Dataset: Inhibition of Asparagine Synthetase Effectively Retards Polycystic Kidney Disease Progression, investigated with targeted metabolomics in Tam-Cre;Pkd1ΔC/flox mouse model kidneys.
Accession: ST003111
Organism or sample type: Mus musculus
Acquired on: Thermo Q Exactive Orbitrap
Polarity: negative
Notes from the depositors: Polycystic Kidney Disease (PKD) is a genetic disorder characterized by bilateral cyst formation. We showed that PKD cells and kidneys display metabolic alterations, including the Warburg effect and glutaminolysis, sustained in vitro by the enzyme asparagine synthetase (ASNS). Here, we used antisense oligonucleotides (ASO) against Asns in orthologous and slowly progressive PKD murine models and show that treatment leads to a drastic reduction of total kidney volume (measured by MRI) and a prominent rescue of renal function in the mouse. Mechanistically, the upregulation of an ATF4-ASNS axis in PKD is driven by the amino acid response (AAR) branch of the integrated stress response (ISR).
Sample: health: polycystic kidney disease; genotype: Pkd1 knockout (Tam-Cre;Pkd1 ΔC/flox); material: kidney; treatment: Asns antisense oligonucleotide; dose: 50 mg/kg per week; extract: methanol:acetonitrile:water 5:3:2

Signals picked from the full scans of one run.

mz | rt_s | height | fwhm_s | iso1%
368.219 | 134 | 1.9e5 | 5 | -
687.578 | 134 | 1.7e5 | 9 | -
808.513 | 134 | 1.6e5 | 7 | -
589.470 | 134 | 1.4e5 | 2 | -
378.301 | 134 | 1.2e5 | 14 | -
127.040 | 134 | 9.6e4 | 3 | -
779.590 | 134 | 9.3e4 | 4 | -
457.212 | 134 | 8.4e4 | 6 | -
281.249 | 134 | 8.0e4 | 3 | -
384.177 | 134 | 7.4e4 | 7 | -
428.184 | 134 | 6.9e4 | 2 | -
767.487 | 134 | 5.8e5 | 2 | 53
314.077 | 134 | 5.4e5 | 1 | -
91.022 | 134 | 4.7e5 | 1 | -
297.047 | 134 | 3.3e5 | 1 | -
343.267 | 134 | 2.0e5 | 8 | -
390.276 | 134 | 1.5e5 | 10 | -
421.299 | 134 | 1.4e5 | 12 | -
598.370 | 134 | 7.6e4 | 6 | -
90.946 | 134 | 5.1e5 | 2 | -
764.551 | 134 | 4.3e5 | 1 | -
96.392 | 134 | 4.0e5 | 2 | -
917.427 | 134 | 3.1e5 | 2 | 75
806.498 | 134 | 2.9e5 | 6 | -
819.595 | 134 | 2.6e5 | 3 | -
367.222 | 134 | 2.5e5 | 17 | -
96.503 | 134 | 1.8e5 | 2 | -
249.150 | 134 | 1.7e5 | 1 | -
773.534 | 134 | 1.4e5 | 5 | -
856.506 | 134 | 9.2e4 | 4 | -
99.020 | 134 | 6.9e4 | 3 | -
597.021 | 134 | 5.1e5 | 1 | -
611.037 | 134 | 4.6e5 | 1 | -
389.292 | 134 | 4.2e5 | 9 | -
233.155 | 134 | 3.6e5 | 1 | -
481.313 | 134 | 2.4e5 | 4 | -
786.529 | 134 | 1.3e5 | 6 | -
467.232 | 134 | 1.3e5 | 8 | -
522.390 | 134 | 1.1e5 | 3 | -
219.088 | 134 | 1.1e5 | 9 | -
742.538 | 134 | 8.6e4 | 14 | -
330.292 | 134 | 8.3e4 | 5 | -
315.197 | 134 | 8.0e4 | 1 | -
229.108 | 134 | 7.4e4 | 3 | -
762.944 | 135 | 1.3e5 | 2 | 71
766.538 | 135 | 1.2e5 | 3 | -
387.061 | 135 | 1.2e5 | 1 | -
325.239 | 135 | 1.1e5 | 2 | -
136.863 | 135 | 8.9e4 | 2 | -
832.512 | 135 | 7.7e4 | 3 | -
413.174 | 135 | 7.3e4 | 4 | -
592.364 | 135 | 1.5e5 | 3 | -
241.072 | 135 | 1.5e5 | 3 | -
725.494 | 135 | 1.4e5 | 7 | -
611.329 | 135 | 9.4e4 | 3 | -
819.550 | 135 | 9.3e4 | 13 | -
602.483 | 135 | 8.4e4 | 1 | -
782.498 | 135 | 6.8e5 | 6 | 46
313.181 | 135 | 5.0e5 | 1 | -
747.518 | 135 | 4.4e5 | 5 | 42
93.725 | 135 | 3.7e5 | 2 | -
88.279 | 135 | 3.3e5 | 2 | -
645.531 | 135 | 3.1e5 | 1 | 33
834.529 | 135 | 2.7e5 | 6 | -
375.279 | 135 | 2.7e5 | 18 | -
898.490 | 135 | 2.6e5 | 12 | -
723.981 | 135 | 2.4e5 | 3 | 57
579.412 | 135 | 2.3e5 | 1 | -
97.328 | 135 | 2.0e5 | 4 | -
807.501 | 135 | 1.7e5 | 5 | -
760.513 | 135 | 1.5e5 | 5 | -
469.292 | 135 | 1.5e5 | 5 | -
93.836 | 135 | 1.3e5 | 1 | -
527.253 | 135 | 1.2e5 | 3 | -
289.129 | 135 | 1.0e5 | 2 | -
515.235 | 135 | 9.0e4 | 4 | -
719.466 | 135 | 8.3e4 | 4 | -
66.010 | 135 | 8.0e4 | 3 | -
88.167 | 136 | 8.0e5 | 2 | -
388.155 | 136 | 2.0e5 | 2 | -
761.534 | 136 | 1.9e5 | 2 | 54
116.922 | 136 | 1.7e5 | 7 | -
257.103 | 136 | 1.1e5 | 14 | -
217.072 | 136 | 9.0e4 | 3 | -
194.049 | 136 | 8.3e4 | 2 | -
99.045 | 136 | 7.0e4 | 4 | -
881.519 | 136 | 5.4e5 | 2 | 54
116.925 | 136 | 3.0e5 | 4 | -
243.196 | 136 | 2.4e5 | 1 | -
223.028 | 136 | 1.5e5 | 2 | -
284.268 | 136 | 1.4e5 | 8 | -
421.148 | 136 | 1.2e5 | 11 | -
136.893 | 136 | 9.0e4 | 6 | -
579.357 | 136 | 3.3e5 | 13 | -
302.234 | 136 | 1.9e5 | 1 | -
404.328 | 136 | 1.8e5 | 11 | -
592.866 | 136 | 1.3e5 | 9 | -
93.824 | 136 | 1.2e5 | 1 | -
750.508 | 136 | 1.0e5 | 3 | -
774.538 | 136 | 8.0e4 | 4 | -
875.493 | 136 | 4.3e5 | 12 | -
96.615 | 136 | 3.7e5 | 1 | -
886.553 | 136 | 2.5e5 | 1 | -
293.179 | 136 | 1.7e5 | 3 | -
501.221 | 136 | 1.7e5 | 2 | -
725.996 | 136 | 1.6e5 | 6 | -
96.727 | 136 | 1.6e5 | 2 | -
580.866 | 136 | 1.5e5 | 6 | -
624.203 | 136 | 1.4e5 | 2 | -
836.544 | 136 | 1.3e5 | 7 | -
287.223 | 136 | 1.2e5 | 2 | -
855.502 | 136 | 1.2e5 | 3 | -
261.984 | 136 | 7.9e4 | 2 | -
525.310 | 136 | 7.7e4 | 2 | -
393.287 | 136 | 6.7e4 | 1 | -
313.238 | 137 | 7.3e5 | 3 | -
78.919 | 137 | 5.4e5 | 123 | -
327.254 | 137 | 2.8e5 | 1 | -
325.079 | 137 | 1.8e5 | 1 | -
295.228 | 137 | 1.8e5 | 2 | -
900.505 | 137 | 1.5e5 | 4 | -
723.497 | 137 | 1.2e5 | 5 | -
101.934 | 137 | 1.0e5 | 4 | -
618.484 | 137 | 9.3e4 | 3 | -
510.264 | 137 | 8.1e4 | 3 | -
106.926 | 137 | 7.3e4 | 3 | -
83.025 | 137 | 4.8e5 | 1 | -
165.041 | 137 | 1.6e5 | 5 | -
466.310 | 137 | 1.4e5 | 3 | -
215.056 | 137 | 1.1e5 | 7 | -
820.558 | 137 | 9.9e4 | 2 | -
743.487 | 137 | 3.0e5 | 2 | 52
375.281 | 137 | 1.8e5 | 3 | -
159.943 | 137 | 1.4e5 | 4 | -
455.277 | 137 | 9.2e4 | 9 | -
136.863 | 137 | 1.9e5 | 2 | -
256.236 | 137 | 1.3e5 | 20 | -
712.486 | 137 | 1.3e5 | 3 | -
112.988 | 137 | 1.3e5 | 5 | -
257.212 | 137 | 9.1e4 | 2 | -
373.278 | 137 | 8.8e4 | 2 | -
392.309 | 138 | 5.4e5 | 36 | -
314.242 | 138 | 2.2e5 | 3 | -
399.275 | 138 | 1.8e5 | 1 | -
723.479 | 138 | 1.3e5 | 4 | -
500.720 | 138 | 1.2e5 | 3 | -
599.508 | 138 | 1.1e5 | 3 | -
452.294 | 138 | 1.1e5 | 8 | -
593.874 | 138 | 9.5e4 | 4 | -
612.404 | 138 | 8.8e4 | 10 | -
221.155 | 138 | 7.5e5 | 1 | -
248.080 | 138 | 4.7e5 | 26 | -
255.088 | 138 | 1.4e5 | 5 | -
724.485 | 138 | 1.3e5 | 5 | -
770.455 | 138 | 1.2e5 | 5 | -
551.362 | 138 | 1.0e5 | 10 | -
196.028 | 138 | 9.4e4 | 4 | -
277.184 | 138 | 8.6e4 | 2 | -
127.001 | 138 | 7.9e4 | 4 | -
169.051 | 138 | 7.2e4 | 3 | -
197.155 | 138 | 1.7e5 | 2 | -
343.995 | 138 | 1.4e5 | 2 | -
498.704 | 138 | 8.0e4 | 2 | -
74.025 | 138 | 6.5e4 | 2 | -
886.608 | 139 | 5.4e5 | 1 | 62
85.501 | 139 | 4.5e5 | 2 | -
326.188 | 139 | 2.8e5 | 11 | -
85.612 | 139 | 1.9e5 | 2 | -
93.949 | 139 | 1.4e5 | 2 | -
527.254 | 139 | 6.8e4 | 2 | -
860.593 | 139 | 6.8e5 | 1 | 53
91.058 | 139 | 4.8e5 | 2 | -
919.444 | 139 | 2.8e5 | 1 | -
869.428 | 139 | 2.3e5 | 1 | -
91.170 | 139 | 2.2e5 | 2 | -
108.423 | 139 | 1.3e5 | 4 | -
353.342 | 139 | 7.3e4 | 2 | -
671.466 | 139 | 6.7e4 | 2 | -
97.328 | 140 | 1.8e5 | 1 | -
93.824 | 140 | 1.0e5 | 12 | -
435.278 | 140 | 8.1e4 | 3 | -
72.993 | 140 | 7.8e4 | 2 | -
539.326 | 140 | 7.4e4 | 3 | -
140.986 | 140 | 7.2e4 | 2 | -
525.201 | 140 | 5.6e5 | 18 | -
535.413 | 140 | 2.0e5 | 20 | -
159.942 | 140 | 1.9e5 | 3 | -
344.175 | 140 | 1.7e5 | 14 | -
199.007 | 140 | 9.9e4 | 16 | -
97.066 | 140 | 8.3e4 | 2 | -
614.563 | 140 | 7.3e4 | 2 | -
160.038 | 140 | 7.1e4 | 5 | -
101.024 | 140 | 1.4e5 | 5 | -
534.354 | 140 | 1.2e5 | 11 | -
481.302 | 140 | 9.6e4 | 3 | -
793.534 | 140 | 7.5e4 | 2 | -
470.286 | 140 | 7.3e4 | 3 | -
486.704 | 140 | 2.1e5 | 4 | 60
65.015 | 140 | 6.7e4 | 2 | -
297.244 | 141 | 7.2e5 | 2 | 25
